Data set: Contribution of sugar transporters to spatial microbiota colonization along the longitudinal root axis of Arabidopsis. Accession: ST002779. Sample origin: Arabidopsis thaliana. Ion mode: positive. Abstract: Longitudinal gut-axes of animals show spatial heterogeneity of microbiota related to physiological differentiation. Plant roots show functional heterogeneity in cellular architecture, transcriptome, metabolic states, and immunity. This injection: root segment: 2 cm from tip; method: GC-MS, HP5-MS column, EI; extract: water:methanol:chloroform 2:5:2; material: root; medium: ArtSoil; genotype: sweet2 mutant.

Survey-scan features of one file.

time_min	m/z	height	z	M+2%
15.63	125.1	3.9e3	-	-
15.63	123.1	3.8e3	-	-
15.63	230.1	3.6e3	-	-
15.63	86.0	3.5e3	-	-
15.63	91.0	3.3e3	-	-
15.63	113.0	3.1e3	-	-
15.63	182.1	2.9e3	-	-
15.63	311.2	2.9e3	-	-
15.63	155.0	2.7e3	-	-
15.63	139.0	2.4e3	-	-
15.63	140.1	2.3e3	-	-
15.63	142.0	2.1e3	-	-
15.63	141.0	2.0e3	-	-
15.63	102.0	1.9e3	-	-
15.63	90.1	1.9e3	-	-
15.63	167.1	1.7e3	-	-
15.63	168.1	1.6e3	-	-
15.63	196.1	1.6e3	-	-
15.63	163.0	1.6e3	-	-
15.63	124.0	1.4e3	-	-
15.63	238.1	1.2e3	-	-
15.63	94.1	1.2e3	-	-
15.63	151.0	1.2e3	-	-
15.63	175.0	1.2e3	-	-
15.63	114.0	1.1e3	-	-
15.63	92.0	1.1e3	-	-
15.63	64.9	9.8e2	-	-
15.64	299.2	8.1e3	1	10
15.64	227.1	7.8e3	1	-
15.64	241.1	5.4e3	1	-
15.64	157.0	5.0e3	1	-
15.64	115.0	4.9e3	-	-
15.64	121.0	4.4e3	-	-
15.64	107.0	4.2e3	-	-
15.64	255.1	3.9e3	1	-
15.64	154.1	3.9e3	-	-
15.64	216.1	2.8e3	-	-
15.64	189.0	2.2e3	-	-
15.64	153.0	2.2e3	-	-
15.64	88.0	1.9e3	-	-
15.64	231.1	1.4e3	1	20
15.64	210.0	1.2e3	-	-
15.64	297.1	1.1e3	-	-
15.64	138.0	1.2e3	-	-
15.64	108.0	1.1e3	-	-
15.64	331.1	1.1e3	-	-
15.69	320.1	1.2e3	-	-
15.70	264.9	9.8e2	-	-
15.70	282.1	5.0e3	-	-
15.70	333.1	4.7e3	1	18
15.70	238.2	2.9e3	-	-
15.70	169.1	1.8e3	-	-
15.70	217.1	5.5e3	1	19
15.70	319.1	3.6e3	-	-
15.70	205.1	3.5e3	-	-
15.70	277.1	1.4e3	-	-
15.70	307.1	1.3e3	-	-
15.71	292.1	4.6e3	1	16
15.71	305.1	4.3e3	1	-
15.72	201.1	1.8e3	1	-
15.73	206.0	1.3e3	-	-
15.73	234.0	2.4e3	1	-
15.73	264.0	1.4e3	-	-
15.74	204.1	3.6e3	-	-
15.74	220.0	1.0e3	-	-
15.88	155.0	1.2e3	-	-
15.88	139.9	1.0e3	-	-
15.88	221.0	4.1e3	1	15
15.88	156.0	2.3e3	-	-
15.88	128.0	1.6e3	-	-
15.88	339.0	1.4e3	1	-
15.88	354.1	1.6e3	-	-
15.92	187.0	1.2e3	-	-
15.93	333.0	1.4e3	-	-
15.93	129.0	2.8e3	-	-
15.93	173.0	2.4e3	-	-
15.93	172.0	2.0e3	-	-
15.93	101.9	1.7e3	-	-
15.93	143.0	1.1e3	-	-
15.93	359.1	4.1e3	1	18
15.93	101.0	3.8e3	-	-
15.93	374.1	3.6e3	-	-
15.93	116.0	3.3e3	-	-
15.93	72.0	2.8e3	-	-
15.93	188.0	2.0e3	-	-
15.93	70.0	1.8e3	-	-
15.93	174.0	1.6e3	-	-
15.93	99.0	1.6e3	-	-
15.93	156.9	1.0e3	-	-
15.94	243.1	4.2e3	-	-
15.94	171.0	2.6e3	-	-
15.94	175.0	1.4e3	-	-
15.94	242.0	1.1e3	-	-
15.94	185.9	9.8e2	-	-
15.94	244.0	1.7e3	-	-
15.94	375.1	1.4e3	-	-
16.00	258.1	6.7e3	-	-
16.00	159.0	2.8e3	-	-
16.02	186.9	2.5e3	-	-
16.04	308.1	1.2e3	-	-
16.05	218.1	3.4e3	-	-
16.05	219.0	1.1e3	-	-
16.10	110.0	1.2e3	-	-
16.10	361.1	1.1e3	1	-
16.11	217.0	2.2e3	-	-
16.13	96.7	1.4e3	-	-
16.13	85.0	1.7e3	-	-
16.16	327.1	1.3e3	-	-
16.23	206.0	1.8e3	-	-
16.23	331.0	1.0e3	-	-
16.24	177.0	2.1e3	-	-
16.24	161.0	1.8e3	-	-
16.24	103.0	8.6e3	1	-
16.24	320.1	7.7e3	1	8
16.24	190.0	1.8e3	-	-
16.24	441.1	1.4e3	-	-
16.24	456.1	1.3e3	-	-
16.24	215.0	1.1e3	-	-
16.24	294.0	1.1e3	-	-
16.24	432.2	7.5e3	-	-
16.24	367.2	6.5e3	1	30
16.24	433.2	6.2e3	-	-
16.24	291.1	5.4e3	1	-
16.24	205.1	4.9e3	-	-
16.24	393.2	3.8e3	1	28
16.24	507.3	3.0e3	-	-
16.24	293.1	2.9e3	-	-
16.24	189.0	2.7e3	-	-
16.24	343.0	2.3e3	1	-
16.24	143.0	2.3e3	-	-
16.24	243.0	1.8e3	1	-
16.24	230.0	1.5e3	-	-
16.24	203.0	1.4e3	-	-
16.24	174.9	1.4e3	-	-
16.24	231.0	1.2e3	-	-
16.24	509.2	1.1e3	-	-
16.25	434.2	3.4e3	1	14
16.25	508.2	1.7e3	-	-
16.25	157.0	1.4e3	-	-
16.25	419.1	1.3e3	-	-
16.25	417.0	1.4e3	1	-
16.25	329.0	1.2e3	-	-
16.25	268.9	9.7e2	-	-
16.26	399.0	1.4e3	-	-
16.26	327.9	1.1e3	-	-
16.26	279.0	9.7e2	-	-
16.26	295.1	3.2e3	1	23
16.26	400.9	2.8e3	1	-
16.26	431.1	1.8e3	-	-
16.26	145.0	1.4e3	-	-
16.26	461.0	1.3e3	1	29
16.26	341.0	5.8e3	1	-
16.26	429.1	5.4e3	1	-
16.26	415.0	4.0e3	1	-
16.26	503.1	3.1e3	1	-
16.26	326.9	2.8e3	-	-
16.26	325.0	1.8e3	1	-
16.26	505.1	1.3e3	1	-
16.26	248.9	1.2e3	1	-
16.26	535.0	1.0e3	1	-
16.27	359.0	1.2e3	1	-
16.27	232.1	2.1e3	-	-
16.29	66.9	1.2e3	-	-
16.36	117.0	4.7e3	-	-
16.36	327.2	3.4e3	1	-
16.36	132.0	2.8e3	-	-
16.36	129.0	1.9e3	-	-
16.36	145.0	1.5e3	-	-
16.43	157.0	1.4e3	-	-
16.43	205.1	4.5e3	-	-
16.44	319.1	8.8e3	1	14
16.44	217.1	4.0e3	-	-
16.44	206.0	1.7e3	-	-
16.44	88.9	1.6e3	-	-
16.44	327.3	7.8e3	1	12
16.44	83.0	1.4e3	-	-
16.45	218.0	1.1e3	-	-
16.48	290.1	1.1e3	-	-
16.50	316.1	1.2e3	-	-
16.54	204.0	1.0e3	-	-
16.59	125.0	1.2e3	-	-
16.59	157.1	5.3e3	1	-
16.59	155.0	2.2e3	-	-
16.59	83.0	1.7e3	-	-
16.59	111.0	1.7e3	-	-
16.59	247.1	1.0e3	-	-
16.59	139.0	2.4e3	1	21
16.59	229.1	1.1e3	-	-
16.59	143.0	1.0e3	-	-
16.60	146.0	1.0e3	-	-
16.60	205.0	1.7e3	-	-
16.60	217.0	1.4e3	-	-
16.63	319.1	2.7e3	1	-
16.64	205.1	1.7e3	-	-
16.64	129.0	1.4e3	-	-
16.64	257.1	1.1e3	-	-
16.68	221.1	7.1e3	1	18
16.68	295.1	3.3e3	-	-
16.68	369.1	2.4e3	-	-
16.68	370.0	1.0e3	-	-
16.68	296.0	1.2e3	-	-
16.69	355.0	1.2e3	1	-
16.69	113.0	1.4e3	-	-
16.69	231.1	1.2e3	-	-
16.69	157.1	7.8e3	1	11
16.69	126.0	6.3e3	-	-
16.69	97.0	4.1e3	-	-
16.69	139.1	4.0e3	1	16
16.69	143.0	1.6e3	-	-
16.69	125.0	1.4e3	-	-
16.69	215.0	1.2e3	-	-
16.69	247.0	1.1e3	-	-
16.69	213.0	1.1e3	-	-
16.70	155.0	3.9e3	-	-
16.70	111.1	3.2e3	-	-
16.70	229.1	2.8e3	1	-
16.70	83.0	2.6e3	-	-
16.70	201.1	1.5e3	1	-
16.70	108.0	1.2e3	-	-
16.70	156.0	1.1e3	-	-
16.73	218.0	1.5e3	-	-
16.78	221.0	2.0e3	-	-
16.85	315.1	1.0e3	-	-
16.86	157.1	5.0e3	-	-
16.86	82.0	3.5e3	-	-
16.86	93.0	2.7e3	-	-
16.86	111.0	2.4e3	-	-
16.86	229.1	2.2e3	-	-
16.86	158.0	1.2e3	-	-
16.86	67.1	6.4e3	-	-
16.86	81.0	6.3e3	-	-
16.86	337.2	5.9e3	1	-
16.86	97.0	4.3e3	-	-
16.86	262.2	3.4e3	1	-
16.86	68.0	2.9e3	-	-
16.86	121.0	2.9e3	-	-
16.86	178.0	2.6e3	-	-
16.86	107.0	2.3e3	-	-
16.86	94.0	2.2e3	-	-
16.86	136.0	2.2e3	-	-
16.86	155.0	2.2e3	-	-
16.86	220.1	1.7e3	-	-
16.86	137.0	1.6e3	-	-
16.86	122.0	1.4e3	-	-
16.86	124.0	1.3e3	-	-
16.86	83.0	3.7e3	-	-
16.86	109.1	3.6e3	-	-
16.86	150.0	3.4e3	-	-
16.86	110.0	2.3e3	-	-
16.86	139.1	2.2e3	-	-
16.86	123.0	1.8e3	-	-
16.86	164.0	1.6e3	-	-
16.86	151.1	1.3e3	-	-
16.86	138.1	1.1e3	-	-
16.86	179.0	1.1e3	-	-
16.86	201.1	1.1e3	-	-
16.86	156.0	1.0e3	-	-
16.89	98.0	2.3e3	-	-
16.89	116.0	1.6e3	-	-
16.89	180.1	1.3e3	-	-
16.89	112.0	1.0e3	-	-
16.89	129.0	6.4e3	-	-
16.89	132.0	3.1e3	-	-
16.89	84.0	2.5e3	-	-
16.89	146.0	2.0e3	-	-
16.89	199.0	1.8e3	-	-
16.89	222.2	1.8e3	1	-
16.89	185.0	1.5e3	-	-
16.89	339.2	7.9e3	1	15
16.89	152.0	9.8e2	-	-
16.90	264.2	1.3e3	-	-
16.90	160.0	1.4e3	-	-
16.91	314.2	6.1e3	1	11
16.91	130.0	2.1e3	-	-
16.91	93.0	6.1e3	-	-
16.91	108.0	5.4e3	-	-
16.91	107.0	4.0e3	-	-
16.91	121.0	3.9e3	-	-
16.91	163.0	2.2e3	-	-
16.91	136.0	1.8e3	-	-
16.91	161.0	1.3e3	-	-
16.92	95.1	7.2e3	-	-
16.92	91.0	4.1e3	-	-
16.92	145.0	3.8e3	-	-
16.92	135.0	3.6e3	-	-
16.92	94.1	3.6e3	-	-
16.92	335.2	3.3e3	1	19
16.92	119.0	2.9e3	-	-
16.92	122.0	2.8e3	-	-
16.92	173.0	1.7e3	-	-
16.92	92.0	1.4e3	-	-
16.92	143.0	1.3e3	-	-
16.92	159.0	1.1e3	-	-
16.92	119.9	1.0e3	-	-
16.92	164.1	9.9e2	-	-
16.92	80.0	5.3e3	-	-
16.92	175.1	1.1e3	-	-
16.92	105.0	3.1e3	-	-
16.93	339.2	5.8e3	-	-
16.93	118.0	1.4e3	-	-
16.96	189.0	1.6e3	-	-
16.96	217.1	4.5e3	-	-
16.96	305.1	1.4e3	-	-
16.96	113.9	1.3e3	-	-
16.96	204.0	1.0e3	-	-
16.97	394.1	1.6e3	-	-
16.97	262.1	1.4e3	-	-
16.97	218.0	1.3e3	-	-
16.97	364.1	1.3e3	-	-
16.99	357.2	6.6e3	1	13
17.05	164.9	1.2e3	-	-
17.05	138.0	1.0e3	-	-
17.05	121.1	6.7e3	1	-
17.05	223.2	5.7e3	1	-
17.05	125.1	5.6e3	-	-
17.05	244.1	4.1e3	1	-
17.05	155.0	2.8e3	-	-
17.05	94.0	2.0e3	-	-
17.05	237.1	1.8e3	-	-
17.05	101.9	1.7e3	-	-
17.05	196.1	1.6e3	-	-
17.05	114.0	1.6e3	-	-
17.05	219.1	1.3e3	-	-
17.05	92.0	1.3e3	-	-
17.05	188.1	8.7e3	-	-
17.05	327.2	8.3e3	1	14
17.05	135.1	7.7e3	1	29
17.05	93.0	7.2e3	-	-
17.05	229.1	6.8e3	-	-
17.05	173.1	6.8e3	-	-
17.05	68.0	6.3e3	-	-
17.05	107.1	6.3e3	-	-
17.05	199.1	6.2e3	-	-
17.05	82.1	6.1e3	-	-
17.05	311.2	6.1e3	1	-
17.05	101.0	5.6e3	-	-
17.05	115.0	5.5e3	-	-
17.05	157.0	5.4e3	-	-
17.05	154.1	5.4e3	-	-
17.05	285.2	5.2e3	1	10
17.05	283.1	4.8e3	1	-
17.05	355.3	4.7e3	-	-
17.05	87.0	4.7e3	-	-
17.05	174.1	4.6e3	-	-
17.05	123.1	4.6e3	-	-
17.05	269.1	4.4e3	-	-
17.05	91.0	4.2e3	-	-
17.05	86.0	3.9e3	-	-
17.05	113.0	3.7e3	-	-
17.05	339.2	3.6e3	-	-
17.05	168.1	2.9e3	-	-
17.05	110.1	2.8e3	-	-
17.05	100.0	2.8e3	-	-
17.05	153.1	2.7e3	-	-
17.05	88.0	2.6e3	-	-
17.05	189.0	2.4e3	-	-
17.05	140.1	2.3e3	-	-
17.05	90.0	2.2e3	-	-
17.05	181.0	2.0e3	-	-
17.05	266.1	1.9e3	-	-
17.05	195.0	1.7e3	-	-
17.05	325.2	1.6e3	-	-
17.05	158.1	1.5e3	-	-
17.05	265.1	1.5e3	-	-
17.05	205.0	1.4e3	-	-
17.05	108.0	1.4e3	-	-
17.05	142.0	1.3e3	-	-
17.05	238.1	1.3e3	-	-
17.05	182.1	1.1e3	-	-
17.05	65.0	1.1e3	-	-
17.06	255.1	8.7e3	1	-
17.06	213.1	4.6e3	1	-
17.06	210.1	3.8e3	-	-
17.06	300.2	3.4e3	-	-
17.06	139.1	3.0e3	-	-
17.06	167.1	2.5e3	-	-
17.06	230.1	2.5e3	-	-
17.06	141.0	2.2e3	-	-
17.06	163.0	2.1e3	-	-
17.06	124.1	1.7e3	-	-
17.06	151.0	1.6e3	-	-
17.06	175.0	1.3e3	-	-
17.06	247.1	1.1e3	-	-
17.08	225.0	1.4e3	-	-
17.09	423.1	1.4e3	-	-
17.09	394.1	1.3e3	-	-
17.09	217.1	3.2e3	-	-
17.09	204.1	2.9e3	-	-
17.09	422.1	2.6e3	-	-
17.09	239.0	2.5e3	-	-
17.09	369.1	2.3e3	-	-
17.09	301.0	2.0e3	1	-
17.09	169.0	1.5e3	-	-
17.09	373.0	1.3e3	-	-
17.09	407.0	1.3e3	-	-
17.09	319.1	1.0e3	-	-
17.09	211.0	8.0e3	1	-
17.09	315.1	7.0e3	1	-
17.09	228.0	2.9e3	-	-
17.09	398.1	2.5e3	1	17
